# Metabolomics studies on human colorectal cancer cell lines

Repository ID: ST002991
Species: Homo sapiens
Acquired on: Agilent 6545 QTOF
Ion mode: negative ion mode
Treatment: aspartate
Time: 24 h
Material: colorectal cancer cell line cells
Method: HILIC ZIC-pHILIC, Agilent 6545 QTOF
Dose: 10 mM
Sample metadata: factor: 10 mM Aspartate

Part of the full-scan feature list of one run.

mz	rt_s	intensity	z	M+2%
337.926	1119	6.8e3	-	-
445.052	1120	3.3e3	-	-
87.009	1122	3.6e3	-	-
257.924	1122	2.7e3	-	-
198.954	1122	1.1e4	-	-
339.924	1122	3.3e3	-	-
345.000	1122	2.8e3	-	-
90.025	1123	2.8e3	-	-
154.995	1124	3.8e3	-	-
440.863	1124	3.3e3	-	-
237.006	1124	2.8e3	-	-
116.007	1125	7.6e3	-	-
236.988	1125	5.7e3	-	-
163.025	1125	5.4e3	-	-
1054.014	1125	3.6e3	1	-
116.020	1126	4.3e3	-	-
72.993	1126	2.4e3	-	-
400.867	1128	5.2e3	-	-
163.040	1128	3.0e3	-	-
334.895	1129	7.1e3	-	-
400.889	1129	2.7e3	-	-
609.011	1130	4.2e3	1	-
402.994	1132	8.9e3	-	-
238.996	1132	3.8e3	-	-
587.029	1133	6.1e3	1	-
562.898	1133	5.1e3	-	-
294.922	1134	4.5e3	-	-
403.018	1134	3.9e3	-	-
241.011	1134	3.9e3	-	-
630.992	1135	3.1e3	1	-
587.056	1136	3.3e3	-	-
77.970	1137	6.5e3	-	-
214.915	1137	2.5e3	-	-
560.900	1138	1.0e4	-	-
86.011	1139	4.6e3	-	-
120.053	1139	5.1e3	-	-
326.031	1139	3.1e3	-	-
444.995	1139	2.4e3	-	-
380.014	1140	2.9e3	-	-
331.001	1142	3.5e3	-	-
234.940	1143	3.7e3	-	-
469.944	1145	2.5e3	-	-
302.927	1145	2.4e3	-	-
310.876	1145	2.5e3	-	-
260.019	1147	2.7e3	-	-
234.923	1147	6.7e3	-	-
233.943	1148	4.9e3	-	-
362.072	1149	8.0e3	-	-
189.050	1149	7.5e3	-	-
156.946	1149	9.2e3	-	-
194.939	1149	3.0e3	-	-
242.961	1150	3.8e3	-	-
310.922	1150	3.4e3	-	-
261.019	1150	2.6e3	-	-
370.868	1150	2.6e3	-	-
494.994	1152	2.9e3	-	-
155.962	1154	6.6e3	-	-
258.940	1154	5.4e3	-	-
275.088	1154	3.9e3	-	-
137.936	1154	3.6e3	-	-
440.131	1155	4.1e3	-	-
242.961	1155	3.9e3	-	-
425.080	1156	5.1e3	1	-
391.908	1156	3.5e3	-	-
257.932	1157	2.6e3	-	-
310.901	1158	7.6e3	-	-
233.942	1158	5.4e3	-	-
418.076	1158	4.7e3	-	-
402.014	1158	2.6e3	-	-
352.097	1158	5.5e3	-	-
214.914	1158	3.9e3	-	-
313.930	1159	6.1e3	-	-
234.939	1159	4.0e3	-	-
146.024	1160	6.5e3	-	-
310.922	1160	4.1e3	-	-
194.905	1160	3.9e3	-	-
313.952	1160	3.3e3	-	-
371.561	1160	2.8e3	-	-
139.015	1160	2.6e3	-	-
77.981	1160	3.9e3	-	-
293.891	1160	3.7e3	-	-
292.911	1161	6.9e3	-	-
402.011	1161	3.6e3	-	-
196.903	1161	3.3e3	-	-
233.924	1162	9.6e3	-	-
234.004	1162	8.9e3	1	-
418.098	1162	2.7e3	-	-
190.014	1162	9.6e3	-	-
234.924	1162	7.0e3	-	-
234.022	1162	4.8e3	-	-
444.996	1162	2.6e3	-	-
336.898	1163	4.1e3	-	-
310.876	1164	3.1e3	-	-
144.045	1164	3.4e3	-	-
417.094	1165	9.5e3	-	-
326.032	1165	3.9e3	-	-
233.020	1165	3.6e3	-	-
132.030	1165	3.5e3	-	-
353.079	1165	2.8e3	-	-
744.083	1166	6.8e3	-	-
120.053	1166	5.5e3	-	-
371.559	1166	4.3e3	2	-
238.996	1166	3.7e3	-	-
131.006	1166	2.8e3	-	-
421.089	1167	5.7e3	-	-
128.021	1167	3.7e3	-	-
311.168	1167	3.0e3	-	-
371.538	1168	7.0e3	2	-
293.175	1168	3.2e3	-	-
421.065	1170	1.0e4	1	-
61.999	1170	9.7e3	-	-
238.978	1170	6.2e3	-	-
494.992	1170	3.3e3	-	-
394.997	1170	2.8e3	-	-
544.992	1170	2.8e3	-	-
298.988	1171	4.6e3	-	-
326.030	1171	3.1e3	-	-
215.032	1172	6.2e3	-	-
215.050	1172	3.6e3	-	-
239.040	1174	9.2e3	1	-
421.088	1174	4.6e3	-	-
143.035	1174	3.9e3	-	-
189.031	1174	3.8e3	-	-
221.029	1174	1.0e4	1	-
222.014	1174	3.1e3	-	-
299.009	1174	3.0e3	-	-
339.924	1174	2.7e3	-	-
79.019	1175	3.2e3	-	-
611.169	1175	2.9e3	1	-
155.066	1176	5.2e3	-	-
162.064	1176	5.1e3	-	-
155.081	1176	3.3e3	-	-
118.051	1176	2.6e3	-	-
223.045	1176	9.6e3	-	-
205.069	1176	5.2e3	-	-
223.063	1176	4.5e3	-	-
242.051	1176	4.2e3	-	-
159.045	1176	4.1e3	-	-
89.025	1176	3.9e3	-	-
562.898	1176	3.8e3	-	-
169.098	1176	3.2e3	-	-
241.029	1177	8.2e3	-	-
177.040	1177	6.0e3	-	-
316.999	1177	3.4e3	-	-
129.019	1177	3.4e3	-	-
267.159	1177	2.9e3	-	-
97.042	1178	4.3e3	-	-
368.108	1178	3.3e3	1	-
239.157	1178	3.0e3	-	-
231.004	1178	2.9e3	-	-
403.081	1178	2.7e3	-	-
93.046	1178	2.5e3	-	-
181.009	1178	2.5e3	-	-
71.014	1178	9.5e3	-	-
85.030	1178	8.8e3	-	-
141.034	1178	7.4e3	-	-
257.003	1178	4.8e3	-	-
85.041	1178	4.6e3	-	-
71.024	1178	4.4e3	-	-
282.033	1179	7.9e3	-	-
361.006	1179	6.9e3	-	-
241.050	1179	5.4e3	-	-
101.036	1179	4.5e3	-	-
417.186	1179	2.5e3	-	-
367.126	1180	1.2e4	-	-
97.030	1180	7.7e3	-	-
366.107	1180	6.7e3	-	-
113.024	1180	6.6e3	-	-
73.030	1180	4.4e3	-	-
113.037	1180	3.6e3	-	-
361.028	1180	3.6e3	-	-
147.029	1180	3.5e3	-	-
366.130	1180	3.5e3	-	-
285.032	1180	2.5e3	-	-
159.030	1181	8.8e3	-	-
611.142	1181	5.2e3	1	-
83.014	1181	3.2e3	-	-
69.035	1181	2.5e3	-	-
201.055	1181	9.7e3	-	-
117.032	1181	9.0e3	-	-
217.029	1181	3.8e3	-	-
217.011	1181	3.7e3	-	-
205.052	1182	1.0e4	-	-
284.031	1182	4.3e3	-	-
547.168	1182	3.5e3	-	-
307.001	1182	2.8e3	-	-
182.063	1182	2.7e3	-	-
177.056	1183	3.4e3	-	-
322.975	1183	3.5e3	-	-
130.992	1185	5.2e3	-	-
101.024	1185	9.7e3	-	-
257.029	1185	3.9e3	-	-
204.056	1185	2.6e3	-	-
417.094	1186	8.7e3	-	-
126.028	1187	2.7e3	-	-
331.000	1188	2.9e3	-	-
170.997	1190	2.6e3	-	-
294.981	1191	2.5e3	-	-
174.971	1192	5.3e3	-	-
233.943	1193	2.9e3	-	-
326.031	1195	3.9e3	-	-
292.911	1195	3.6e3	-	-
233.924	1195	6.4e3	-	-
544.966	1195	4.7e3	-	-
292.891	1196	6.4e3	1	25
234.923	1196	4.3e3	-	-
239.158	1196	2.6e3	-	-
310.901	1197	5.1e3	-	-
482.960	1198	6.5e3	-	-
96.990	1199	4.8e3	-	-
244.905	1199	3.5e3	-	-
482.985	1199	3.2e3	-	-
337.926	1200	5.1e3	-	-
313.930	1200	3.5e3	-	-
257.925	1200	2.9e3	-	-
204.930	1201	3.8e3	-	-
326.851	1201	3.5e3	-	-
258.938	1202	3.8e3	-	-
560.900	1203	7.1e3	-	-
204.913	1203	6.6e3	-	-
138.955	1203	3.9e3	-	-
120.053	1203	5.3e3	-	-
174.972	1206	4.6e3	-	-
281.002	1207	3.1e3	-	-
956.973	1208	2.4e3	-	-
382.817	1209	3.1e3	-	-
189.033	1209	2.4e3	-	-
588.074	1211	3.1e3	-	-
234.922	1212	2.6e3	-	-
78.978	1214	3.6e3	-	-
442.017	1214	3.1e3	-	-
260.879	1216	4.5e3	-	-
342.825	1216	5.3e3	-	-
352.097	1216	3.3e3	-	-
260.901	1216	2.6e3	-	-
255.232	1217	2.5e3	-	-
342.846	1219	2.8e3	-	-
337.926	1222	4.4e3	-	-
258.940	1222	3.8e3	-	-
111.002	1222	2.7e3	-	-
138.942	1224	7.9e3	-	-
144.975	1225	2.9e3	-	-
398.792	1226	3.3e3	-	-
72.980	1226	2.7e3	-	-
360.797	1226	2.5e3	-	-
116.959	1227	9.7e3	-	-
72.970	1227	5.3e3	-	-
562.899	1230	3.2e3	-	-
281.002	1230	3.2e3	-	-
464.763	1230	2.6e3	-	-
414.765	1232	2.7e3	-	-
302.928	1232	2.5e3	-	-
276.873	1233	3.1e3	-	-
236.861	1233	8.0e3	-	-
276.853	1233	5.4e3	-	-
236.878	1233	4.2e3	-	-
220.887	1235	9.2e3	-	-
160.965	1235	7.2e3	-	-
374.772	1235	2.6e3	-	-
220.905	1235	4.6e3	-	-
85.041	1236	9.2e3	-	-
173.008	1237	8.8e3	-	-
173.025	1237	4.8e3	-	-
292.827	1237	3.4e3	-	-
480.736	1237	3.3e3	-	-
358.821	1237	2.9e3	-	-
129.033	1240	7.5e3	-	-
116.973	1240	4.8e3	-	-
1170.976	1240	2.7e3	-	-
154.915	1241	5.8e3	-	-
87.021	1243	5.0e3	-	-
562.898	1243	2.8e3	-	-
111.021	1245	1.1e4	1	-
78.977	1245	2.8e3	-	-
294.989	1245	2.7e3	-	-
87.009	1246	9.1e3	-	-
294.993	1247	2.6e3	-	-
560.900	1247	4.9e3	-	-
193.024	1247	2.9e3	-	-
96.960	1249	1.2e4	-	-
276.873	1250	2.5e3	-	-
98.956	1250	2.4e3	-	-
147.029	1251	2.7e3	-	-
134.916	1251	2.5e3	-	-
331.000	1253	2.4e3	-	-
88.988	1254	5.9e3	-	-
281.002	1255	2.7e3	-	-
120.053	1256	5.0e3	-	-
144.991	1256	3.1e3	-	-
494.993	1256	2.8e3	-	-
1047.906	1257	5.4e3	-	-
78.978	1260	2.8e3	-	-
358.799	1262	5.3e3	-	-
276.873	1263	2.5e3	-	-
281.002	1267	3.1e3	-	-
394.998	1268	2.7e3	-	-
326.031	1280	2.7e3	-	-
259.032	1282	1.2e4	-	-
101.000	1283	2.5e3	-	-
292.911	1283	2.5e3	-	-
188.997	1286	5.2e3	-	-
100.986	1287	3.4e3	-	-
444.997	1287	2.5e3	-	-
310.900	1288	3.6e3	-	-
494.993	1290	3.1e3	-	-
244.905	1291	2.5e3	-	-
326.850	1291	3.2e3	-	-
238.978	1291	2.5e3	-	-
234.923	1293	4.2e3	-	-
234.941	1293	2.5e3	-	-
394.998	1293	2.8e3	-	-
337.926	1295	3.6e3	-	-
166.054	1296	2.7e3	-	-
194.922	1298	2.9e3	-	-
380.976	1301	3.2e3	-	-
616.981	1302	2.6e3	-	-
234.940	1304	3.5e3	-	-
494.994	1304	2.7e3	-	-
337.926	1306	3.4e3	-	-
237.141	1306	4.3e3	-	-
239.158	1306	2.7e3	-	-
638.964	1307	4.1e3	-	-
188.981	1308	1.0e4	-	-
579.051	1308	9.9e3	-	-
210.990	1308	3.5e3	-	-
345.000	1308	2.5e3	-	-
601.008	1309	4.2e3	1	-
313.951	1309	3.7e3	-	-
311.168	1309	2.9e3	-	-
216.981	1309	2.5e3	-	-
580.030	1310	3.9e3	-	-
231.004	1311	3.3e3	-	-
622.989	1311	2.6e3	-	-
138.956	1312	2.6e3	-	-
310.876	1312	2.5e3	-	-
210.972	1314	6.5e3	1	-
120.053	1314	5.8e3	-	-
418.098	1314	3.3e3	-	-
394.998	1314	3.0e3	-	-
89.000	1314	3.0e3	-	-
494.993	1316	2.7e3	-	-
255.232	1316	2.7e3	-	-
174.971	1319	7.7e3	-	-
234.922	1320	5.2e3	-	-
310.922	1320	3.7e3	-	-
326.031	1320	5.4e3	-	-
237.142	1320	4.9e3	-	-
326.050	1320	3.1e3	-	-
238.978	1321	4.1e3	-	-
78.977	1324	3.2e3	-	-
139.002	1325	2.5e3	-	-
120.053	1325	6.0e3	-	-
244.906	1327	3.6e3	-	-
281.002	1327	3.2e3	-	-
310.876	1328	3.1e3	-	-
562.899	1328	2.5e3	-	-
352.097	1331	7.8e3	-	-
233.020	1331	3.9e3	-	-
326.052	1331	3.5e3	-	-
96.960	1331	3.4e3	-	-
325.183	1333	2.9e3	-	-
331.001	1333	2.6e3	-	-
78.978	1334	3.5e3	-	-
337.926	1335	3.4e3	-	-
156.946	1336	9.4e3	-	-
287.953	1337	4.2e3	-	-
197.958	1338	4.3e3	-	-
199.954	1338	2.8e3	-	-
244.905	1339	3.0e3	-	-
115.921	1341	6.1e3	-	-
272.885	1341	2.9e3	-	-
156.960	1341	5.3e3	-	-
144.045	1341	4.4e3	-	-
132.923	1343	3.8e3	-	-
435.106	1343	2.9e3	-	-
139.000	1344	4.2e3	-	-
494.993	1344	2.7e3	-	-
352.098	1345	8.2e3	-	-
257.925	1345	2.8e3	-	-
188.955	1345	2.6e3	-	-
344.978	1346	4.2e3	-	-
233.943	1346	5.4e3	-	-
234.924	1347	7.7e3	-	-
416.088	1347	5.1e3	-	-
416.113	1347	2.4e3	-	-
244.984	1348	2.4e3	-	-
394.998	1348	2.7e3	-	-
156.947	1349	1.1e4	-	-
198.971	1349	7.2e3	-	-
289.950	1349	2.9e3	-	-
418.099	1350	3.3e3	-	-
373.087	1350	2.9e3	-	-
139.012	1350	2.5e3	-	-
270.939	1350	3.6e3	-	-
188.939	1352	4.8e3	-	-
234.940	1352	4.0e3	-	-
138.985	1352	7.8e3	-	-
231.004	1352	2.5e3	-	-
115.934	1354	3.7e3	-	-
137.987	1354	3.1e3	-	-
